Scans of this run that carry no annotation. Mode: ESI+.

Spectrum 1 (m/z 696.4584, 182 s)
133.0859 (9)
151.0374 (9)
177.1151 (13)
181.1019 (10)
191.0353 (11)
191.1397 (11)
203.0714 (9)
215.1046 (9)
228.0664 (9)
240.2965 (9)
243.0907 (9)
249.0476 (11)
267.1429 (10)
319.1155 (11)
323.1487 (9)
327.2192 (9)
351.2327 (9)
355.1863 (9)
365.1891 (10)
366.1358 (10)
367.2018 (12)
381.2242 (9)
383.2144 (9)
415.1593 (12)
415.2552 (11)
442.2671 (9)
453.2306 (9)
461.2487 (9)
485.1731 (9)
603.0685 (9)
645.3248 (9)
659.0389 (9)
679.4116 (100)
680.4111 (33)
681.4077 (17)
692.7797 (9)

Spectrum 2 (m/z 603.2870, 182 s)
133.0654 (4)
145.0575 (4)
167.0727 (4)
185.1159 (4)
197.0869 (4)
207.1403 (4)
209.0475 (19)
209.1137 (6)
213.1234 (4)
220.0904 (4)
227.0597 (43)
228.0661 (4)
229.0583 (6)
245.0693 (44)
246.0738 (13)
263.0793 (26)
264.0860 (7)
265.1432 (5)
282.1801 (4)
283.1528 (3)
328.0854 (4)
335.2001 (4)
353.1096 (3)
365.1422 (6)
373.1425 (3)
395.1219 (3)
401.1878 (4)
413.2667 (5)
415.1637 (100)
416.1693 (18)
433.1682 (8)
459.1290 (4)
511.6612 (4)
561.5313 (4)
569.2089 (7)
603.2833 (5)

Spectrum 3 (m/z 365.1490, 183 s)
118.9587 (36)
130.0665 (37)
135.1236 (37)
145.1030 (37)
149.0938 (37)
150.0737 (36)
151.0765 (46)
169.0522 (36)
177.0921 (37)
185.1294 (36)
201.0422 (50)
204.1068 (43)
210.0175 (37)
215.1834 (37)
243.1068 (36)
251.1966 (36)
252.1951 (43)
263.1209 (36)
269.1190 (75)
286.0811 (43)
290.1104 (41)
291.1985 (36)
294.1918 (41)
317.1049 (45)
320.1890 (39)
323.0201 (36)
327.2311 (43)
328.2007 (41)
342.1115 (45)
345.1891 (48)
349.1827 (37)
359.1353 (41)
362.1858 (41)
362.6949 (36)
363.1327 (36)
363.1779 (100)

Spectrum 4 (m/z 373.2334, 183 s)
95.0872 (4)
104.0584 (4)
109.1028 (12)
119.0841 (13)
121.0988 (4)
123.0804 (6)
133.0873 (4)
135.1173 (39)
142.0915 (4)
146.0938 (7)
149.1336 (6)
159.1231 (4)
164.1099 (5)
171.1161 (4)
173.1351 (4)
175.1485 (17)
176.0749 (4)
176.1523 (6)
177.1126 (4)
179.0743 (10)
185.1149 (4)
187.0524 (4)
188.0653 (4)
193.1587 (20)
199.1213 (4)
209.0504 (6)
211.1689 (100)
212.1727 (15)
221.1358 (6)
247.0654 (5)
258.0957 (4)
269.0733 (4)
305.1778 (5)
312.2131 (4)
357.1636 (4)
362.7122 (4)

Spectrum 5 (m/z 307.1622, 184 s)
99.0418 (42)
125.1036 (39)
135.0543 (49)
135.0774 (33)
137.0976 (39)
154.0898 (44)
159.1106 (37)
177.0947 (35)
181.0483 (40)
181.1286 (39)
185.1186 (37)
191.0875 (37)
191.1369 (39)
192.0589 (46)
194.1199 (39)
205.1250 (47)
206.0857 (47)
211.0791 (33)
215.0638 (39)
222.1037 (39)
249.1511 (51)
263.0833 (33)
267.0388 (37)
268.1511 (35)
288.1158 (40)
289.1393 (33)
291.1319 (28)
305.1324 (100)

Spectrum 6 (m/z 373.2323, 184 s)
99.0438 (8)
102.0669 (8)
109.1009 (23)
110.1043 (5)
112.0870 (5)
113.0616 (4)
119.0857 (8)
123.0788 (4)
123.1123 (5)
124.0819 (8)
133.0866 (6)
134.1109 (5)
135.1169 (24)
137.0254 (5)
144.0740 (6)
146.0938 (5)
146.1106 (5)
149.1293 (5)
151.1065 (7)
166.0905 (12)
175.1490 (21)
177.1097 (8)
182.0744 (5)
193.1577 (28)
209.1519 (9)
211.1691 (100)
212.1742 (24)
215.0959 (5)
216.0329 (5)
221.1382 (5)
222.1392 (4)
259.1732 (5)
283.0758 (4)
319.1048 (7)
333.1465 (4)
370.6923 (6)

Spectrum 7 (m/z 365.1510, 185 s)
111.0411 (53)
115.0726 (47)
133.0834 (94)
134.0902 (45)
143.1077 (51)
155.0687 (53)
155.1009 (96)
156.1004 (64)
163.0724 (51)
164.0794 (49)
179.0661 (64)
183.0092 (53)
184.1595 (43)
192.1912 (45)
195.1156 (47)
203.0543 (53)
206.0914 (100)
221.1328 (49)
225.0766 (45)
232.2590 (43)
235.0947 (45)
238.1009 (47)
241.1633 (55)
248.1398 (64)
254.1026 (49)
273.1025 (43)
297.1284 (45)
302.0841 (49)
309.0978 (47)
309.1721 (43)
319.1008 (51)
326.2327 (74)
349.2050 (51)
362.6971 (49)
363.0986 (49)
363.1313 (47)

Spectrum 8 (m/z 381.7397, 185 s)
133.0850 (33)
140.0606 (9)
146.0938 (8)
177.1124 (33)
180.0945 (9)
180.9975 (8)
199.1254 (8)
210.1251 (9)
218.0962 (10)
221.1384 (26)
232.1194 (9)
232.1352 (10)
253.2951 (8)
254.1415 (16)
262.1264 (8)
273.1359 (10)
276.1530 (12)
277.0998 (10)
287.1772 (8)
298.1712 (13)
317.7070 (9)
327.1533 (15)
329.6862 (8)
331.2296 (9)
351.1961 (13)
362.2213 (41)
362.7190 (14)
370.7343 (24)
371.2347 (24)
371.7383 (8)
373.2145 (100)
373.7119 (34)
374.2176 (12)
379.1733 (11)
379.8434 (8)

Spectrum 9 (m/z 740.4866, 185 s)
96.0473 (13)
107.0899 (13)
117.0925 (13)
133.0870 (13)
142.9983 (13)
177.1152 (15)
181.1072 (16)
189.0591 (13)
197.0115 (15)
221.1358 (15)
233.1355 (12)
259.0836 (13)
300.1727 (16)
353.1170 (13)
353.2207 (15)
365.1345 (20)
367.2056 (19)
411.9193 (13)
417.1697 (13)
422.2326 (13)
429.1473 (21)
468.2222 (13)
526.0764 (17)
557.2076 (21)
575.0247 (13)
606.1533 (15)
610.7437 (13)
634.0956 (16)
665.3062 (14)
692.9890 (13)
693.8685 (16)
723.4368 (100)
724.4399 (16)
725.4285 (17)
737.6999 (14)
737.9429 (14)

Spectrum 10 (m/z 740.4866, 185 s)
105.0709 (8)
107.0529 (8)
130.1028 (9)
133.0849 (24)
141.0672 (8)
149.0647 (8)
177.1106 (18)
203.0941 (7)
219.1123 (8)
221.0915 (8)
221.1381 (15)
232.0925 (8)
265.1578 (8)
274.1490 (8)
283.1713 (8)
291.1579 (8)
309.1872 (12)
337.1126 (11)
339.1870 (8)
354.2239 (8)
365.1354 (13)
366.1093 (7)
379.1580 (8)
397.2036 (8)
425.2574 (8)
451.6617 (8)
467.1431 (8)
470.1086 (8)
505.7331 (9)
521.6669 (7)
577.3635 (10)
584.8691 (7)
635.8594 (9)
708.3407 (8)
723.4349 (100)
724.4424 (20)

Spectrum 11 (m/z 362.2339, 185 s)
105.0350 (17)
105.0665 (7)
107.0900 (7)
109.0639 (7)
111.0726 (8)
124.0818 (8)
133.0854 (40)
139.1187 (7)
146.0978 (13)
149.0647 (7)
155.1007 (7)
159.0680 (8)
163.0750 (100)
164.0789 (16)
165.0786 (7)
177.1112 (44)
178.1123 (15)
197.0088 (8)
199.1240 (21)
221.1391 (25)
222.1411 (11)
235.0948 (7)
240.1517 (7)
243.1516 (15)
251.2030 (7)
265.1613 (30)
268.0927 (9)
309.1884 (9)
313.1766 (8)
318.1964 (7)
326.2352 (10)
342.2315 (8)
343.1519 (12)
359.1617 (7)
359.6706 (7)
360.2378 (10)

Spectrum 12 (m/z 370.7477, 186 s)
89.0575 (13)
101.0604 (11)
105.0709 (10)
127.0705 (10)
133.0867 (40)
144.9594 (11)
155.0970 (13)
166.0899 (11)
177.1105 (34)
178.1149 (10)
188.1035 (20)
191.1123 (10)
199.1268 (21)
209.1454 (10)
211.1647 (17)
221.1391 (48)
232.1253 (28)
243.1530 (13)
254.1439 (22)
256.7178 (14)
265.1617 (18)
276.1549 (19)
296.1800 (10)
298.1576 (10)
302.1153 (10)
340.2078 (11)
340.7009 (10)
353.2206 (13)
354.1640 (10)
362.2202 (100)
362.7256 (23)
363.2240 (15)
369.1170 (10)
369.2198 (10)

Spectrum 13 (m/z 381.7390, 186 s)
133.0873 (8)
134.0890 (8)
155.1008 (7)
177.1160 (24)
188.1008 (7)
190.0884 (7)
193.0798 (9)
199.1270 (7)
210.1184 (8)
221.1365 (21)
229.0523 (19)
232.1257 (8)
243.1187 (7)
243.1516 (13)
254.1387 (13)
257.1416 (8)
276.1524 (14)
287.1718 (11)
303.0872 (11)
305.1120 (8)
309.2005 (8)
325.2072 (7)
348.7482 (9)
362.2232 (41)
362.7234 (12)
363.2276 (9)
370.7357 (14)
371.2406 (26)
372.2443 (9)
373.2136 (100)
373.7137 (40)
374.2206 (21)
379.1669 (7)
379.2446 (11)

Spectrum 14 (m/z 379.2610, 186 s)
133.0648 (10)
133.0846 (15)
144.0774 (10)
159.0028 (9)
166.0976 (9)
177.1107 (28)
180.0706 (8)
195.1246 (9)
197.0842 (8)
206.0544 (9)
210.1188 (10)
220.9733 (9)
230.1459 (10)
232.1331 (12)
233.0779 (14)
243.1497 (18)
266.1656 (11)
298.1713 (8)
318.1999 (11)
325.1462 (10)
348.1210 (11)
351.6988 (9)
355.6623 (9)
362.2233 (58)
362.7316 (13)
363.2249 (15)
363.7127 (11)
364.3121 (8)
370.7353 (100)
371.2457 (25)
371.2860 (8)
371.7459 (11)
372.2291 (9)
373.2124 (73)
373.7147 (39)

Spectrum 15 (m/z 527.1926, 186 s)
125.0591 (4)
139.0358 (5)
140.0505 (7)
153.0547 (6)
154.0593 (8)
156.0697 (3)
164.0361 (3)
171.0642 (3)
181.0491 (100)
182.0522 (7)
183.0602 (4)
185.0794 (37)
186.0842 (5)
187.0757 (3)
195.1332 (3)
199.0610 (10)
200.0603 (4)
207.9137 (3)
211.0359 (3)
221.0708 (3)
246.0976 (3)
248.1072 (3)
267.1176 (3)
269.1406 (3)
285.1101 (3)
301.1484 (3)
325.0917 (13)
326.0970 (4)
332.1566 (3)
343.1016 (24)
344.1088 (8)
365.1335 (11)
366.1339 (4)
386.1782 (3)
490.4867 (4)
525.5568 (3)

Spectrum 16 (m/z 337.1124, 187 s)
107.0488 (23)
120.0803 (24)
144.0989 (40)
155.0688 (20)
187.1449 (27)
195.0935 (26)
197.0814 (21)
206.0915 (24)
207.0946 (19)
211.1283 (22)
213.1060 (21)
221.1477 (19)
222.1245 (20)
225.1185 (21)
229.0854 (18)
229.1125 (19)
244.9107 (18)
250.0936 (24)
251.1228 (20)
253.0832 (24)
276.0485 (24)
277.1463 (18)
283.1596 (19)
301.1139 (18)
304.1299 (21)
307.8094 (21)
318.1077 (26)
335.1455 (26)
335.1810 (100)

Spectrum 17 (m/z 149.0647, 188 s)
105.0340 (100)
105.0673 (11)
106.0352 (10)
121.0978 (9)
128.0315 (9)
128.9511 (8)
130.9888 (11)
147.1218 (11)

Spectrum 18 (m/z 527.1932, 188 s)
91.0537 (8)
110.0347 (9)
125.0214 (8)
138.0293 (13)
140.0455 (16)
144.0989 (9)
147.8486 (7)
152.1463 (8)
153.0577 (16)
154.0619 (7)
156.9935 (8)
157.1231 (9)
166.0591 (8)
181.0487 (100)
182.0531 (11)
183.0685 (9)
185.0818 (47)
186.0884 (7)
199.0600 (16)
214.0359 (9)
241.0703 (7)
275.1045 (8)
290.0428 (9)
291.0358 (7)
293.0812 (8)
308.1130 (8)
313.1238 (7)
319.1456 (11)
325.0888 (14)
326.0941 (8)
343.1047 (27)
355.1151 (8)
381.9895 (9)
474.2562 (8)
480.1456 (8)
524.2744 (9)

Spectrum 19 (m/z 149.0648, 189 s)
104.9385 (4)
105.0335 (100)
106.0386 (6)
107.0386 (4)
121.0978 (3)
130.0077 (3)

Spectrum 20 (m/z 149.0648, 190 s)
97.8799 (4)
105.0343 (100)
106.0370 (8)
107.0396 (3)
108.0262 (3)
119.0868 (3)
130.0099 (3)
132.0537 (4)
139.0508 (4)
147.0495 (4)

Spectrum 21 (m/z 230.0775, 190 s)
100.9885 (3)
103.0731 (4)
105.0337 (45)
106.0341 (9)
107.0414 (6)
112.1481 (4)
123.0485 (3)
125.0948 (3)
145.0193 (3)
149.0597 (100)
149.1328 (4)
150.0623 (18)
151.0658 (6)
158.0917 (3)
160.9898 (6)
173.1196 (3)
179.0012 (6)
187.0661 (5)
193.1216 (3)
195.1020 (3)
197.0125 (4)
201.0652 (4)
204.9629 (4)
205.0768 (3)
205.1252 (3)
207.8966 (3)
209.0613 (5)
209.1484 (4)
210.1617 (4)
211.0967 (62)
212.1011 (24)
213.1084 (3)
214.1058 (4)
215.0247 (4)
218.0659 (4)
228.0846 (4)

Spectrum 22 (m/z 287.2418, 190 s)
99.0775 (7)
105.0384 (9)
106.0331 (6)
106.0883 (6)
109.0681 (5)
117.0689 (6)
122.1020 (6)
127.1112 (10)
145.0864 (6)
147.0833 (5)
149.0551 (7)
152.0410 (6)
154.0678 (6)
166.0259 (6)
167.1422 (6)
182.1228 (5)
184.1695 (100)
185.1694 (14)
191.0822 (7)
193.1656 (5)
205.1223 (6)
209.1065 (6)
215.0173 (6)
216.2056 (6)
219.0830 (6)
221.1774 (7)
226.1400 (6)
235.0858 (5)
244.0342 (6)
258.2206 (5)
269.1747 (5)
272.1906 (6)
276.1609 (6)
285.0666 (7)
285.1976 (6)
287.2393 (11)

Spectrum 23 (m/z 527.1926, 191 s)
109.0260 (3)
110.0337 (4)
125.0579 (11)
138.0338 (3)
139.0366 (3)
140.0480 (5)
151.0497 (3)
153.0538 (24)
154.0686 (3)
169.0497 (5)
171.0253 (3)
181.0494 (100)
182.0490 (8)
183.0578 (3)
185.0819 (27)
186.0869 (5)
188.0109 (3)
199.0593 (14)
225.0738 (3)
225.1245 (3)
233.0769 (5)
241.0616 (4)
246.1975 (4)
273.0671 (3)
275.0916 (3)
313.1274 (3)
321.1292 (3)
325.0907 (13)
340.6607 (3)
343.1006 (18)
344.1025 (4)
381.2089 (3)
381.9935 (3)
425.1632 (3)
426.1107 (3)
525.2946 (4)

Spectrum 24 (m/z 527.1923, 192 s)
123.0456 (2)
125.0603 (4)
139.0375 (3)
140.0460 (5)
153.0541 (14)
154.0609 (3)
155.0699 (2)
170.0551 (2)
181.0495 (100)
182.0535 (10)
185.0809 (28)
186.0839 (3)
199.0594 (18)
209.0793 (2)
275.0891 (3)
325.0907 (12)
343.1012 (20)
344.1073 (8)

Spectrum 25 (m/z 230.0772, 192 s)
105.0334 (40)
106.0359 (3)
116.0514 (2)
149.0596 (100)
150.0631 (14)
160.9924 (4)
179.0005 (5)
197.0143 (4)
211.0969 (56)
211.2641 (2)
212.0987 (11)
213.1047 (2)
215.0227 (10)
228.2316 (2)

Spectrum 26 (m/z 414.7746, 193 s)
105.0334 (8)
131.0684 (5)
133.0863 (20)
134.0890 (5)
155.1035 (5)
167.0716 (9)
177.1129 (19)
178.1149 (5)
188.0981 (5)
189.0427 (5)
199.1221 (5)
205.1336 (6)
221.1416 (13)
230.1520 (5)
232.1319 (5)
233.0776 (100)
234.0852 (27)
243.1435 (7)
250.1439 (5)
254.1449 (8)
265.1639 (7)
274.1918 (6)
276.1509 (5)
282.1468 (5)
287.1785 (5)
308.1270 (5)
313.1203 (6)
313.1555 (5)
347.1657 (5)
355.0739 (5)
370.7392 (5)
378.2704 (5)
395.2722 (9)
406.2473 (31)
407.2573 (5)
413.2475 (7)

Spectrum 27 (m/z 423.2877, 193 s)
105.0339 (18)
106.0371 (5)
124.0805 (4)
133.0853 (8)
149.0593 (100)
150.0634 (15)
179.0129 (5)
179.9986 (4)
187.1204 (4)
211.0628 (6)
211.0963 (80)
212.1005 (12)
212.9813 (4)
216.0213 (5)
229.0744 (15)
230.0807 (7)
232.1357 (5)
233.0765 (7)
247.0839 (7)
251.0787 (4)
254.1367 (9)
282.0600 (5)
286.0341 (4)
324.1393 (4)
385.1942 (4)
404.2322 (4)
406.2499 (10)
406.7567 (5)
414.7619 (20)
415.2629 (5)
416.7679 (5)
417.2340 (32)
417.7429 (8)
421.1555 (26)
421.2215 (9)
423.2861 (5)

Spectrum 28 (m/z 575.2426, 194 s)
135.0798 (4)
143.1220 (5)
155.1134 (4)
172.0799 (4)
179.0046 (5)
181.0455 (4)
192.1168 (4)
193.1517 (4)
197.0098 (4)
207.1375 (4)
219.1447 (4)
233.0415 (4)
233.0791 (22)
243.0567 (4)
249.0439 (4)
267.0504 (5)
303.1391 (5)
324.0537 (4)
338.1986 (4)
348.2435 (4)
365.1357 (100)
366.1383 (35)
368.1703 (4)
368.2122 (4)
369.1399 (4)
381.0470 (8)
397.2987 (4)
426.2420 (4)
450.1461 (4)
484.4990 (5)
508.9710 (4)
525.3016 (5)
555.3062 (4)
557.2711 (5)
560.2366 (4)
568.3174 (5)

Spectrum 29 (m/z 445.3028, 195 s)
132.0993 (7)
133.0874 (17)
144.0774 (8)
145.0983 (7)
155.0995 (8)
167.1113 (7)
178.1176 (10)
181.0537 (9)
197.0897 (8)
200.0061 (9)
213.1148 (7)
233.0776 (100)
234.0825 (13)
237.0774 (7)
243.1489 (14)
252.1194 (7)
276.1590 (16)
287.0976 (8)
298.1679 (7)
331.2043 (7)
332.2328 (7)
339.7108 (7)
353.1102 (7)
357.0961 (7)
363.1272 (7)
367.0952 (8)
395.7309 (7)
426.8784 (9)
428.2669 (14)
428.7669 (10)
430.2535 (7)
436.7769 (58)
437.2773 (23)
437.7776 (9)
439.2525 (73)
439.7552 (19)

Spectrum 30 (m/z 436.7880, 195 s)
106.0391 (17)
106.0678 (19)
111.0747 (19)
117.0953 (21)
133.0855 (64)
144.0750 (17)
149.0525 (18)
152.0531 (19)
166.0887 (19)
177.1118 (38)
187.0840 (26)
188.0967 (19)
195.0892 (23)
199.1270 (37)
208.1402 (37)
211.0878 (18)
213.1089 (17)
221.1345 (32)
232.1267 (19)
236.1629 (19)
239.1513 (22)
243.1539 (45)
245.0787 (20)
252.1665 (17)
254.1440 (45)
262.1393 (20)
265.1665 (19)
384.2409 (18)
392.8094 (18)
399.2707 (27)
410.2425 (18)
428.2615 (100)
428.7632 (70)
429.2673 (37)
435.2271 (58)

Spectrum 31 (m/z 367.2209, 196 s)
117.0344 (3)
127.1153 (3)
128.0585 (3)
141.1191 (3)
172.0511 (3)
177.0868 (3)
178.0777 (3)
188.9798 (3)
198.0762 (3)
208.1115 (3)
214.0271 (3)
237.1263 (3)
243.0934 (2)
244.1005 (3)
245.0663 (3)
245.1379 (3)
251.0629 (4)
251.1250 (15)
252.1286 (5)
265.1399 (3)
287.1582 (3)
289.0312 (3)
289.1326 (4)
293.1356 (3)
301.1035 (4)
309.1675 (8)
310.1649 (3)
313.0780 (3)
342.1778 (3)
349.0973 (4)
349.1815 (4)
351.1906 (4)
351.2701 (3)
365.1352 (100)
365.1897 (13)
365.2265 (9)

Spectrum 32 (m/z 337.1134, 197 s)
105.0383 (9)
107.0509 (14)
109.0992 (10)
120.0825 (10)
123.0793 (9)
139.0390 (12)
141.0630 (10)
151.0667 (20)
156.0930 (10)
173.0933 (11)
181.0403 (10)
181.0590 (10)
196.0416 (11)
197.0618 (13)
204.9826 (11)
221.0737 (10)
225.1184 (12)
227.1425 (11)
254.1426 (12)
255.1274 (12)
258.1469 (11)
262.0556 (11)
267.1038 (11)
269.0733 (10)
273.0419 (10)
273.0998 (10)
279.1191 (10)
281.1390 (10)
284.1339 (12)
296.0431 (11)
312.1851 (12)
317.0588 (16)
321.2109 (10)
329.0909 (10)
331.0993 (10)
335.1825 (100)

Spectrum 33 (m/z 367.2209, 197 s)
109.0493 (3)
126.1264 (3)
149.0961 (3)
167.1086 (4)
176.1277 (4)
203.1139 (3)
219.0975 (3)
227.0316 (3)
231.1363 (3)
234.1202 (3)
235.1237 (3)
239.0898 (3)
243.0949 (3)
244.1023 (3)
247.1717 (3)
249.1574 (4)
251.1241 (16)
267.1588 (3)
291.1536 (5)
293.1436 (3)
307.1539 (3)
309.1606 (6)
317.0709 (4)
341.0863 (4)
341.3985 (3)
347.1700 (4)
347.2386 (3)
348.2656 (3)
349.1641 (3)
361.7473 (3)
365.1354 (100)
365.1901 (11)
365.2349 (7)

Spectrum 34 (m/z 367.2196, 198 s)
127.0749 (3)
195.0972 (3)
219.0975 (2)
243.0988 (3)
251.1255 (12)
252.1267 (4)
265.1383 (3)
291.1541 (3)
309.1293 (3)
309.1647 (8)
321.1076 (3)
345.1780 (2)
365.1372 (100)
365.1917 (9)

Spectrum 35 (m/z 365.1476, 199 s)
109.0639 (24)
123.0837 (31)
125.0969 (23)
152.1022 (28)
153.0649 (34)
165.0793 (29)
168.0739 (23)
185.0293 (28)
193.1267 (23)
195.0907 (30)
201.0788 (30)
203.0685 (24)
204.1835 (34)
208.1044 (25)
213.1699 (23)
231.0939 (28)
243.0970 (41)
247.0968 (25)
251.1244 (100)
252.1194 (24)
257.0396 (30)
257.1798 (24)
264.0581 (24)
267.0844 (24)
271.0763 (28)
289.0920 (24)
291.1510 (25)
292.1900 (24)
294.2225 (24)
300.9138 (28)
309.1692 (37)
323.1809 (27)
326.1974 (24)
345.1780 (24)
363.0901 (24)
363.1735 (64)

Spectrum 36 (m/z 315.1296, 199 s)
105.0336 (52)
106.0350 (6)
109.0628 (7)
115.0507 (6)
124.0761 (6)
132.0536 (6)
137.0976 (6)
141.0719 (6)
141.0908 (8)
147.0446 (7)
149.0593 (100)
150.0627 (28)
151.0643 (10)
167.1425 (7)
181.0724 (6)
187.0793 (6)
191.1040 (6)
199.0596 (7)
201.0591 (7)
211.0768 (21)
215.0580 (7)
225.0909 (15)
236.1262 (7)
237.0919 (7)
238.1439 (6)
239.8990 (9)
252.1104 (7)
253.9822 (8)
261.1648 (6)
279.0095 (7)
279.1372 (38)
280.1472 (11)
289.0720 (6)
295.1714 (6)
295.1953 (10)
313.1397 (7)

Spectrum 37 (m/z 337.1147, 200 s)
107.0858 (11)
123.0815 (12)
131.0866 (11)
135.0034 (13)
153.0575 (11)
157.1056 (12)
162.0559 (10)
162.0989 (11)
168.0970 (10)
181.0495 (11)
183.0146 (13)
187.1552 (9)
192.0589 (11)
196.0360 (10)
197.0143 (12)
213.0421 (12)
214.1259 (13)
215.0434 (12)
221.0778 (11)
239.1267 (12)
243.1465 (10)
245.9447 (10)
255.0575 (10)
256.1764 (11)
267.1490 (11)
275.0879 (10)
293.0266 (12)
295.1050 (9)
317.1716 (7)
320.0929 (12)
321.2037 (11)
323.0843 (10)
335.1843 (100)
335.2401 (10)

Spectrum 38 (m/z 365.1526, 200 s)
102.0923 (29)
114.0510 (35)
125.0954 (61)
135.1120 (35)
161.0627 (30)
163.0749 (32)
165.9771 (38)
167.0689 (35)
167.1060 (30)
173.0697 (30)
182.8909 (30)
183.0737 (36)
184.1055 (32)
185.0212 (36)
185.1131 (39)
209.1050 (30)
209.1252 (36)
214.9851 (36)
215.1454 (32)
224.0874 (38)
233.0748 (30)
234.1871 (35)
251.1230 (100)
259.0836 (39)
265.0800 (32)
274.1917 (33)
304.1021 (35)
307.1504 (32)
309.1653 (35)
310.1788 (54)
331.1608 (30)
333.0993 (36)
343.0388 (32)
347.2237 (30)
363.1175 (33)
363.1712 (30)

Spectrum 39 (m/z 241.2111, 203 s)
105.0322 (39)
107.0797 (39)
111.0434 (31)
121.1094 (36)
122.0755 (36)
123.1188 (49)
135.1167 (33)
141.1664 (33)
151.0960 (40)
161.0955 (37)
163.0765 (57)
173.1351 (36)
179.1060 (33)
189.0946 (60)
193.0521 (33)
193.0798 (69)
197.1092 (33)
198.1462 (31)
200.0876 (31)
201.1098 (33)
205.1234 (64)
207.1345 (51)
209.1527 (82)
216.0651 (31)
220.0906 (40)
221.0797 (39)
221.1595 (42)
223.1680 (55)
223.1984 (33)
224.0904 (37)
225.1510 (49)
231.0909 (37)
232.0819 (33)
234.1172 (42)
239.0960 (33)
239.1231 (100)

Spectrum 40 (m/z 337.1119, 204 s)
105.0729 (19)
107.0879 (20)
149.1205 (19)
150.0664 (19)
165.0844 (17)
169.1299 (19)
170.0256 (21)
173.1377 (22)
201.1634 (18)
215.0266 (17)
223.1093 (21)
224.0517 (25)
229.0764 (21)
235.1313 (18)
236.1201 (21)
247.1654 (17)
257.0204 (19)
272.0789 (27)
276.0616 (21)
277.1760 (22)
283.1863 (17)
291.1612 (18)
293.0675 (17)
295.1850 (19)
298.2056 (18)
302.0876 (19)
307.0912 (18)
309.1887 (19)
309.2342 (22)
313.0639 (29)
314.1554 (17)
315.0472 (15)
317.6609 (17)
327.1677 (27)
335.1332 (16)
335.1824 (100)

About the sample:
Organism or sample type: Homo sapiens
Acquired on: maXis
Preparation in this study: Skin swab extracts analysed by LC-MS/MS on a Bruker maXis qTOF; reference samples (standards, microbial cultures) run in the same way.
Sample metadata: material: skin swab
Dataset: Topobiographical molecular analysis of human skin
